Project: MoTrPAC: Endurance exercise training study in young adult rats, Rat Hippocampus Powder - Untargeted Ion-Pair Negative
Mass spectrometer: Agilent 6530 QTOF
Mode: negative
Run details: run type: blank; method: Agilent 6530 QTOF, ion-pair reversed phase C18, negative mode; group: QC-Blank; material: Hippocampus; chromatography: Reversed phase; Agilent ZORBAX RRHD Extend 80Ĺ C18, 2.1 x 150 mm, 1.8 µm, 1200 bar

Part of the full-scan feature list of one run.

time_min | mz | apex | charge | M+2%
5.29 | 574.949 | 1.1e3 | - | -
5.29 | 603.802 | 8.8e2 | - | -
5.29 | 746.899 | 7.7e2 | - | -
5.31 | 663.861 | 9.6e2 | - | -
5.31 | 982.020 | 9.0e2 | - | -
5.31 | 505.001 | 8.1e2 | - | -
5.31 | 614.913 | 7.6e2 | - | -
5.33 | 316.979 | 1.1e3 | - | -
5.33 | 710.919 | 9.3e2 | - | -
5.34 | 591.940 | 1.0e3 | - | -
5.36 | 232.975 | 1.7e3 | - | -
5.36 | 704.910 | 1.1e3 | - | -
5.36 | 615.955 | 1.0e3 | - | -
5.36 | 629.916 | 9.9e2 | - | -
5.36 | 628.922 | 9.7e2 | - | -
5.36 | 340.994 | 8.6e2 | - | -
5.36 | 665.864 | 7.8e2 | - | -
5.36 | 673.939 | 7.4e2 | - | -
5.36 | 115.920 | 7.1e2 | - | -
5.38 | 156.945 | 8.6e2 | - | -
5.38 | 839.810 | 7.3e2 | - | -
5.39 | 525.902 | 9.6e2 | - | -
5.39 | 647.898 | 8.9e2 | - | -
5.39 | 789.872 | 8.3e2 | - | -
5.39 | 463.010 | 7.8e2 | - | -
5.39 | 546.920 | 7.7e2 | - | -
5.39 | 667.851 | 7.6e2 | - | -
5.41 | 367.914 | 1.3e3 | - | -
5.41 | 511.949 | 1.2e3 | - | -
5.41 | 722.877 | 1.1e3 | - | -
5.41 | 621.874 | 1.0e3 | - | -
5.41 | 664.892 | 9.3e2 | - | -
5.41 | 373.991 | 8.4e2 | - | -
5.43 | 611.923 | 1.4e3 | - | -
5.43 | 764.827 | 9.4e2 | - | -
5.43 | 536.925 | 9.1e2 | - | -
5.43 | 600.956 | 8.0e2 | - | -
5.44 | 593.951 | 8.9e2 | - | -
5.44 | 744.918 | 7.3e2 | - | -
5.46 | 622.907 | 1.1e3 | - | -
